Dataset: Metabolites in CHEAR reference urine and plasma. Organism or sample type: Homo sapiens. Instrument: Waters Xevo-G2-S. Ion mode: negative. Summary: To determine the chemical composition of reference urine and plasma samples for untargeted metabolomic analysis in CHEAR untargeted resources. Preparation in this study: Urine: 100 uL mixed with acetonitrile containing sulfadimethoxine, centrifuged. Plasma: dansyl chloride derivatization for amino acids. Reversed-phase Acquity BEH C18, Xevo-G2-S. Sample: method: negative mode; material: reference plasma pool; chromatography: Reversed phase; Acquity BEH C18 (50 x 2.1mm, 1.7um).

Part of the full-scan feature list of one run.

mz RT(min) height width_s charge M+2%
785.981 3.82 1.6e4 9 - -
692.014 3.83 1.9e4 7 - -
96.960 3.85 1.3e5 13 - -
1131.980 3.87 1.1e5 13 - -
660.045 3.87 8.3e4 48 - -
356.007 3.87 5.2e4 31 1 -
724.978 3.87 2.5e4 11 1 -
685.005 3.87 1.8e4 11 - -
191.020 3.94 9.2e5 5 1 2
291.084 3.94 3.1e5 6 1 2
111.009 3.94 2.9e5 5 1 1
173.009 3.94 5.8e4 5 1 -
1180.074 3.94 3.2e4 5 1 -
145.062 3.94 2.9e4 4 - -
87.009 3.94 2.4e4 5 - -
129.019 3.94 2.3e4 5 - -
1055.983 4.00 2.1e4 19 - -
1153.960 4.02 3.5e4 7 - -
689.001 4.04 1.8e6 47 1 7
786.978 4.04 6.0e5 55 1 8
661.049 4.04 2.0e4 37 - -
1035.008 4.06 7.4e4 34 - -
1032.007 4.06 2.6e4 14 - -
784.982 4.08 7.3e4 46 - -
1133.995 4.08 1.5e4 26 1 -
688.007 4.09 5.6e4 48 - -
227.983 4.09 2.1e4 81 - -
685.008 4.09 1.8e4 33 - -
343.919 4.13 3.4e4 7 - -
788.954 4.16 1.7e4 15 - -
1044.092 4.19 5.4e4 6 1 -
946.103 4.21 1.1e5 6 1 10
242.080 4.21 7.4e4 5 1 -
601.099 4.21 7.3e4 6 1 -
699.075 4.21 3.6e4 6 - -
302.102 4.21 2.1e4 5 - -
354.070 4.21 2.0e4 6 - -
342.000 4.30 5.4e5 82 - -
300.006 4.30 3.6e5 82 1 -
1036.018 4.30 2.5e4 40 - -
343.996 4.31 9.8e6 82 1 2
687.004 4.31 2.1e5 47 - -
1131.982 4.31 1.3e5 43 1 15
256.015 4.31 8.4e4 82 - -
226.976 4.31 4.3e4 83 - -
724.976 4.31 3.0e4 51 1 -
692.007 4.31 2.5e4 63 - -
689.927 4.31 1.6e4 32 - -
344.955 4.33 3.3e4 60 - -
298.010 4.33 2.3e4 81 - -
1149.014 4.37 2.4e4 29 - -
1129.990 4.37 2.4e4 32 - -
1055.999 4.37 1.8e4 11 - -
343.943 4.42 1.2e5 107 - -
343.003 4.42 6.4e4 88 - -
1032.021 4.42 2.2e4 14 - -
1034.005 4.44 1.7e5 47 1 -
688.925 4.44 5.9e4 46 - -
341.959 4.44 1.6e4 66 1 -
726.971 4.44 1.6e4 25 - -
212.025 4.45 2.6e4 79 - -
273.990 4.45 2.4e4 82 1 -
721.963 4.47 1.9e4 19 - -
786.894 4.49 1.9e4 65 - -
808.969 4.57 1.9e4 9 - -
788.992 4.60 2.8e4 21 - -
1153.976 4.60 2.6e4 32 - -
1055.982 4.60 2.0e4 11 - -
710.983 4.64 4.4e4 20 - -
1153.965 4.68 3.5e4 35 - -
1131.945 4.69 2.6e4 12 - -
160.842 4.71 2.2e4 37 - -
784.955 4.73 1.6e4 10 - -
784.991 4.80 3.0e4 7 - -
162.839 4.85 2.1e4 38 - -
784.983 4.88 3.6e4 14 - -
396.962 4.90 1.7e4 42 - -
343.922 4.91 3.3e4 6 - -
784.958 4.93 1.5e4 12 1 -
463.949 4.99 2.2e4 81 - -
441.970 5.02 3.3e4 87 - -
194.929 5.04 2.0e4 21 - -
539.949 5.04 1.6e4 88 - -
863.113 5.16 4.8e4 7 - -
616.080 5.17 5.7e4 8 1 -
961.087 5.17 3.0e4 9 1 10
173.104 5.19 2.6e4 8 - -
131.083 5.19 1.6e4 8 - -
790.192 5.19 1.5e4 8 - -
154.062 5.21 7.4e4 7 1 -
714.065 5.21 1.8e4 5 1 -
191.020 5.30 4.0e5 30 1 -
111.009 5.31 1.3e5 28 1 -
173.009 5.31 2.8e4 31 1 -
1031.050 5.31 1.7e4 9 1 -
692.008 5.35 4.0e4 19 1 -
444.977 5.35 2.3e4 19 - -
350.998 5.35 1.7e4 11 - -
347.003 5.36 2.2e5 18 1 39
687.005 5.38 2.0e4 9 - -
710.985 5.48 1.6e4 35 - -
787.982 5.55 1.9e4 12 - -
333.059 5.71 2.2e4 6 - -
787.976 5.72 1.8e4 9 - -
194.929 5.76 2.6e4 27 - -
561.925 5.84 1.7e4 30 - -
509.944 5.88 3.1e4 22 - -
577.920 5.91 1.6e4 21 - -
457.975 5.96 5.5e4 22 1 20
114.988 5.96 4.2e4 20 - -
388.939 5.96 1.5e4 15 - -
272.959 5.98 1.1e5 16 1 34
158.978 5.98 5.6e4 19 1 16
278.920 5.98 5.3e4 20 1 35
571.956 5.98 2.9e4 20 1 33
500.919 5.98 1.7e4 17 - -
386.939 6.00 3.0e4 15 - -
164.937 6.02 4.9e4 22 1 20
262.932 6.02 1.6e4 16 - -
392.899 6.02 1.5e4 15 - -
288.937 6.24 3.6e4 4 1 -
418.894 6.24 1.9e4 4 - -
609.874 6.27 1.6e4 33 1 -
733.876 6.29 1.8e4 5 - -
174.956 6.31 1.7e5 50 1 2
473.953 6.31 5.0e4 42 - -
130.966 6.31 4.1e4 50 - -
146.961 6.31 2.5e4 50 - -
164.927 6.31 1.7e4 57 - -
304.914 6.32 1.8e5 40 1 4
434.872 6.32 1.1e5 34 1 -
440.834 6.32 6.2e4 44 1 -
694.791 6.32 3.6e4 31 1 11
570.791 6.32 3.5e4 37 - -
603.911 6.32 2.9e4 30 - -
824.750 6.32 2.0e4 7 - -
564.831 6.34 6.3e4 29 1 5
310.876 6.36 9.8e4 52 - -
654.750 6.36 1.8e4 32 1 -
733.872 6.39 1.6e4 26 - -
524.791 6.43 1.7e4 44 - -
208.917 6.60 2.9e4 66 - -
226.920 6.62 2.2e4 67 - -
576.750 6.63 1.7e4 10 - -
180.913 6.68 5.7e4 70 - -
446.796 6.68 2.3e4 50 - -
525.921 6.75 1.5e4 41 - -
260.883 6.86 1.5e4 39 - -
362.844 6.88 1.7e4 66 - -
260.883 7.17 1.5e4 32 - -
96.960 7.66 9.0e4 48 - -
191.020 7.82 8.6e4 36 1 -
194.929 7.82 1.5e4 30 - -
111.009 7.84 2.3e4 37 - -
